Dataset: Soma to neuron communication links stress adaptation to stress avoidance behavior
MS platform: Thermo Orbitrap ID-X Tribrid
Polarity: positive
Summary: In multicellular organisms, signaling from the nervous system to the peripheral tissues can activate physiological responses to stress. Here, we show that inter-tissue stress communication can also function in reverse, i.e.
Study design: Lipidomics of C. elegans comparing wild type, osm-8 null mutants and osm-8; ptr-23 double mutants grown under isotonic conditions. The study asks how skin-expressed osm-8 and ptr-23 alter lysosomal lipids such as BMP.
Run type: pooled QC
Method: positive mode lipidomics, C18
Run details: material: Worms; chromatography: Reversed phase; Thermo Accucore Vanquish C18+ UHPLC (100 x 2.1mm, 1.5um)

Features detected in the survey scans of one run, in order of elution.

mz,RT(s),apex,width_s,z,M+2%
306.1911,500,2.4e5,18,-,-
348.2380,500,2.2e5,24,-,-
290.1962,500,1.9e5,23,-,-
797.5438,500,1.6e5,8,1,-
378.2486,500,1.6e5,23,-,-
253.1798,500,1.6e5,23,-,-
812.5198,501,3.5e5,9,1,-
848.5913,501,2.0e5,8,-,-
752.5223,504,1.7e6,12,1,-
818.5696,504,1.6e6,9,1,18
480.4773,504,3.9e5,8,-,-
891.6309,504,1.4e5,12,-,-
830.5026,506,2.9e5,11,-,-
868.5257,506,2.4e5,15,1,-
483.4197,506,1.8e5,8,-,-
411.4196,507,5.5e5,9,1,-
686.4753,507,5.4e5,9,1,-
814.5958,507,3.2e5,11,1,-
447.3469,507,2.1e5,9,-,-
853.0530,507,1.6e5,11,-,-
830.4879,507,1.5e5,12,-,-
931.6903,507,1.4e5,12,-,-
841.5589,509,2.0e5,11,2,-
830.5282,510,4.2e5,12,1,24
917.6737,510,2.3e5,14,1,-
947.6856,510,1.8e5,12,1,-
855.5592,510,1.6e5,12,-,-
760.5489,512,2.1e5,17,1,-
723.5882,514,1.1e6,8,1,13
1398.0194,514,1.0e6,8,1,41
362.2977,514,2.1e5,9,-,-
613.2715,514,1.8e5,8,-,-
1360.0040,515,5.6e5,8,1,35
1348.0040,515,4.8e5,6,1,44
514.4828,515,2.1e5,8,-,-
784.4890,515,1.7e5,8,-,-
1484.0691,515,1.6e5,12,1,54
800.5915,517,5.5e5,8,1,25
1309.9887,517,3.6e5,6,1,-
856.5847,517,2.0e5,11,1,-
